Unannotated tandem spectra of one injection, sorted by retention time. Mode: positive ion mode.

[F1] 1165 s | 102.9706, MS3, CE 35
88.0954 : 0.89; 57.7046 : 1.00

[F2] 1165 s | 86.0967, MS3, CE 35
86.0970 : 1.00; 58.7976 : 0.87

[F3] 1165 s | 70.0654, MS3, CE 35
70.0654 : 1.00; 66.8206 : 0.07; 64.9434 : 0.06; 63.5841 : 0.06; 63.2741 : 0.07; 60.9319 : 0.07; 60.6631 : 0.06; 60.0866 : 0.08; 59.7462 : 0.07; 59.0629 : 0.07; 54.3270 : 0.08; 53.0112 : 0.07; 51.1762 : 0.08; 51.1371 : 0.07

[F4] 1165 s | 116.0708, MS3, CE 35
111.6362 : 0.82; 105.6658 : 0.78; 102.5863 : 0.77; 96.0985 : 0.85; 91.4549 : 0.86; 90.8335 : 0.88; 85.0320 : 0.87; 73.3331 : 0.87; 70.4634 : 0.82; 69.8883 : 0.80; 67.7071 : 0.84; 57.9383 : 0.77; 54.6833 : 0.83; 51.9968 : 1.00

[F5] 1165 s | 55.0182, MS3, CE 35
52.8121 : 1.00

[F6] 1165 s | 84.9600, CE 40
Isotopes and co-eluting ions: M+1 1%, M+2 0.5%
84.9601 : 0.22; 68.0248 : 0.11; 67.0539 : 0.07; 56.9651 : 1.00

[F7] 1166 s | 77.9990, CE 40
72.9374 : 1.00; 72.2637 : 0.22; 57.5563 : 0.22; 55.9347 : 0.39

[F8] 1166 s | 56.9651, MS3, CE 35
56.9652 : 1.00; 51.1806 : 0.53; 50.0586 : 0.62

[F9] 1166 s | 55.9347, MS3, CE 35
55.9346 : 1.00; 55.2442 : 0.11

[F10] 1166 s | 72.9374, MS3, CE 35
72.9374 : 1.00; 66.3948 : 0.11; 55.9346 : 0.56

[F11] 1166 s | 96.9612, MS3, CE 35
82.0881 : 0.40; 55.9349 : 1.00; 53.0292 : 0.39

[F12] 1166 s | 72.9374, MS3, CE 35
72.9379 : 0.93; 69.0088 : 0.79; 67.7716 : 0.92; 67.0896 : 0.95; 65.4142 : 0.83; 65.0274 : 1.00; 63.9061 : 0.94; 62.4702 : 0.67; 57.1000 : 0.76; 56.5135 : 0.80; 52.4907 : 0.80

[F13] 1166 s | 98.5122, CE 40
90.9482 : 0.05; 72.9375 : 0.24; 70.0655 : 0.05; 56.9651 : 1.00; 56.9425 : 0.14; 55.9347 : 0.09; 55.0546 : 0.02

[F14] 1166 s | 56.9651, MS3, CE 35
56.9651 : 1.00

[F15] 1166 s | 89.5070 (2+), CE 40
154.9904 : 0.05; 131.9745 : 0.30; 113.9639 : 0.80; 112.9666 : 0.03; 108.9585 : 0.06; 99.9483 : 0.08; 98.5122 : 0.08; 96.0096 : 0.09; 87.0043 : 0.20; 84.0032 : 0.02; 72.9374 : 1.00; 71.9406 : 0.03; 55.9347 : 0.21

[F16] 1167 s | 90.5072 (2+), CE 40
115.9641 : 0.13; 114.9661 : 0.12; 113.9640 : 0.20; 76.5155 : 0.16; 74.9758 : 0.06; 73.9377 : 0.12; 72.9374 : 0.40; 72.0811 : 0.16; 67.5102 : 0.33; 60.0448 : 0.19; 58.5048 : 0.21; 57.9352 : 0.16; 56.9651 : 1.00; 55.9347 : 0.08

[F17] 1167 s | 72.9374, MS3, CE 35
72.9374 : 1.00; 60.3672 : 0.02; 55.9346 : 0.44; 51.3132 : 0.02; 50.4126 : 0.02

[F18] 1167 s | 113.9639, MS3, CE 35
113.9649 : 0.02; 90.9479 : 0.02; 72.9374 : 1.00; 71.9406 : 0.02

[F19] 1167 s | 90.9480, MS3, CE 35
78.8316 : 0.03; 72.9374 : 1.00; 55.9352 : 0.04

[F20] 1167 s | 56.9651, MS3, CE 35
56.9650 : 1.00; 55.2313 : 0.18

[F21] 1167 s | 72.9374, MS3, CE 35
72.9376 : 1.00; 65.2543 : 0.28; 64.4106 : 0.24; 62.9430 : 0.30; 55.9349 : 0.48; 50.4871 : 0.26

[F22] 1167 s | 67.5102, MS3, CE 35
65.3358 : 0.86; 63.7600 : 0.82; 60.9392 : 0.80; 58.3230 : 0.73; 58.2776 : 0.88; 56.9647 : 0.99; 56.6134 : 0.79; 55.6388 : 0.72; 55.2005 : 0.76; 52.8831 : 0.81; 52.4279 : 0.74; 51.3172 : 0.74; 51.0826 : 0.72; 50.7272 : 1.00

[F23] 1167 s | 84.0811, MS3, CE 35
84.0810 : 1.00; 82.0650 : 0.05; 56.0498 : 0.56; 55.0544 : 0.09

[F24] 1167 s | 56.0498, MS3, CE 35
53.8719 : 1.00; 53.5578 : 0.83; 53.5250 : 0.99; 53.4528 : 0.98; 52.9188 : 0.89; 50.2285 : 0.79

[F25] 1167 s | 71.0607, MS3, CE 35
71.0609 : 1.00; 63.3020 : 0.31; 56.0374 : 0.35

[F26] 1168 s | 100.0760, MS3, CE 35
100.0754 : 1.00; 65.4693 : 0.11; 61.5518 : 0.11; 56.0498 : 0.31

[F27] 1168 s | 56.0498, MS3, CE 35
56.0500 : 1.00; 53.5907 : 0.46; 53.4093 : 0.52; 52.0046 : 0.53; 50.5670 : 0.59

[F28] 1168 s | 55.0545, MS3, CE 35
52.6905 : 0.96; 52.2028 : 1.00

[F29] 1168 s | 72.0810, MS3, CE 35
72.0812 : 1.00; 57.0576 : 0.27; 55.0548 : 0.34

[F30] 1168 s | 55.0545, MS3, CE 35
53.3196 : 0.94; 52.3628 : 0.77; 52.3321 : 0.89; 51.8236 : 1.00

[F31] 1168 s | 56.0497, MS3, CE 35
56.0498 : 1.00; 53.9672 : 0.79

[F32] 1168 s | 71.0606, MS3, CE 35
71.0606 : 1.00; 56.0373 : 0.48; 55.0293 : 0.50

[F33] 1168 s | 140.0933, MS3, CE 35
140.0934 : 0.62; 71.0605 : 1.00; 62.2176 : 0.40

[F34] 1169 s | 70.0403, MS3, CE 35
58.7152 : 1.00

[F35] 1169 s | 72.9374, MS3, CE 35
72.9374 : 1.00; 59.0058 : 0.02; 55.9346 : 0.44

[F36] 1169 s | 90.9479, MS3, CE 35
87.2461 : 0.10; 86.4024 : 0.11; 81.3750 : 0.11; 80.6167 : 0.10; 80.2889 : 0.10; 77.2165 : 0.12; 76.2370 : 0.10; 72.9376 : 1.00; 72.3545 : 0.10; 70.4105 : 0.09; 68.0812 : 0.10; 63.9211 : 0.10; 61.0028 : 0.12; 54.0113 : 0.11

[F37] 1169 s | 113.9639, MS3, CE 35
74.2474 : 0.84; 72.9380 : 1.00; 69.4561 : 0.96; 62.6220 : 0.96

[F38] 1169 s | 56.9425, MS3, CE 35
56.9425 : 1.00; 54.7521 : 0.14

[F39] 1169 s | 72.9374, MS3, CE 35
72.9378 : 1.00; 55.9349 : 0.47

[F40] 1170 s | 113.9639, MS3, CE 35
74.1338 : 0.22; 72.9371 : 1.00

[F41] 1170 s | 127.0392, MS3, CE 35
127.0390 : 1.00; 109.0290 : 0.08; 65.9468 : 0.05; 53.0390 : 0.09

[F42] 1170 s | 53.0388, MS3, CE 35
51.0228 : 1.00

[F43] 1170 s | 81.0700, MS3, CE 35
53.0388 : 1.00; 50.2052 : 0.49

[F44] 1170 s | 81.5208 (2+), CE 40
97.0285 : 0.04; 88.0234 : 0.17; 85.5207 : 0.18; 76.5154 : 0.54; 67.5101 : 0.09; 56.9650 : 1.00

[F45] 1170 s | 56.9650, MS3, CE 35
56.9650 : 1.00

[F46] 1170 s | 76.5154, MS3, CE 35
74.5639 : 0.64; 70.8976 : 1.00; 66.5754 : 0.64; 63.5805 : 0.63; 63.1959 : 0.60; 62.8616 : 0.69; 59.7570 : 0.74; 57.4366 : 0.65; 57.3856 : 0.64; 57.2930 : 0.62; 52.0896 : 0.69; 51.6638 : 0.66; 51.2813 : 0.66

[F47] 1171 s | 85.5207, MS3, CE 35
82.2554 : 0.98; 81.8893 : 0.88; 79.9459 : 0.96; 77.8841 : 0.85; 77.4801 : 0.90; 75.8634 : 0.92; 75.7036 : 0.91; 68.7254 : 0.86; 63.8341 : 1.00; 60.2096 : 0.98; 60.1497 : 0.88; 55.1886 : 0.96; 52.9407 : 0.95; 50.0615 : 0.85

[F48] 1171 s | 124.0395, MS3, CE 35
124.0396 : 1.00; 80.0497 : 0.45; 78.0342 : 0.24

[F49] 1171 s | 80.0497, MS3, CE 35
80.0497 : 1.00; 57.9170 : 0.04; 53.0390 : 0.16

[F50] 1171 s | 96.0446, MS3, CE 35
96.0446 : 1.00; 78.0340 : 0.22; 68.0501 : 0.09; 54.7468 : 0.07

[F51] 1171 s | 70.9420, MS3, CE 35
70.9422 : 1.00; 53.9392 : 0.52

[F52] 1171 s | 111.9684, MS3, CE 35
72.7420 : 0.33; 70.9422 : 1.00; 66.5977 : 0.42; 60.0512 : 0.32

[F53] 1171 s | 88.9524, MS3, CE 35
71.4548 : 0.33; 70.9422 : 1.00; 65.4246 : 0.35

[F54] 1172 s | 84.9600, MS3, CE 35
84.9596 : 0.19; 56.9651 : 1.00

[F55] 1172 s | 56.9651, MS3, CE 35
56.9651 : 1.00; 55.0766 : 0.06; 51.3258 : 0.06

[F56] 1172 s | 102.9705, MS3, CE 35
91.1259 : 0.97; 68.7080 : 1.00

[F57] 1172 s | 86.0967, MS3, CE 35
86.0969 : 0.84; 82.8493 : 0.80; 78.1530 : 0.76; 71.9568 : 0.79; 65.9828 : 0.72; 63.1182 : 0.81; 61.9047 : 0.91; 60.5686 : 0.85; 60.1116 : 0.83; 59.5142 : 0.72; 57.6868 : 0.74; 57.3451 : 0.73; 53.8956 : 1.00; 50.7871 : 0.85

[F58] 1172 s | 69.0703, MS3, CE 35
65.2426 : 0.82; 64.4703 : 0.77; 62.7873 : 0.93; 62.4684 : 0.73; 59.5786 : 1.00; 57.8143 : 0.84; 55.3125 : 0.86; 55.1984 : 0.86; 53.6049 : 0.82; 53.3020 : 0.71; 52.9196 : 0.71; 52.1072 : 0.83

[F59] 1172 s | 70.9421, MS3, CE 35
70.9420 : 1.00; 67.7542 : 0.24; 64.4610 : 0.27; 64.1497 : 0.28; 63.8512 : 0.29; 62.2555 : 0.23; 61.6967 : 0.29; 59.1492 : 0.31; 59.0221 : 0.27; 56.5837 : 0.25; 55.0306 : 0.26; 54.8723 : 0.25; 50.2471 : 0.26

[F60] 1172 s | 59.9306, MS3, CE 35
56.6704 : 1.00; 56.5837 : 0.74; 51.4999 : 0.79; 51.4841 : 0.92

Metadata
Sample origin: Homo sapiens
MS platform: Thermo Fusion Tribrid Orbitrap
Extract: 80% methanol with 0.1% formic acid
Material: feces
This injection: chromatography: Reversed phase; BEH C18 column (2.1 × 100 mm, 1.7 µm particle size; ); treatment: defined diet
Data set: Global profiling for human feces
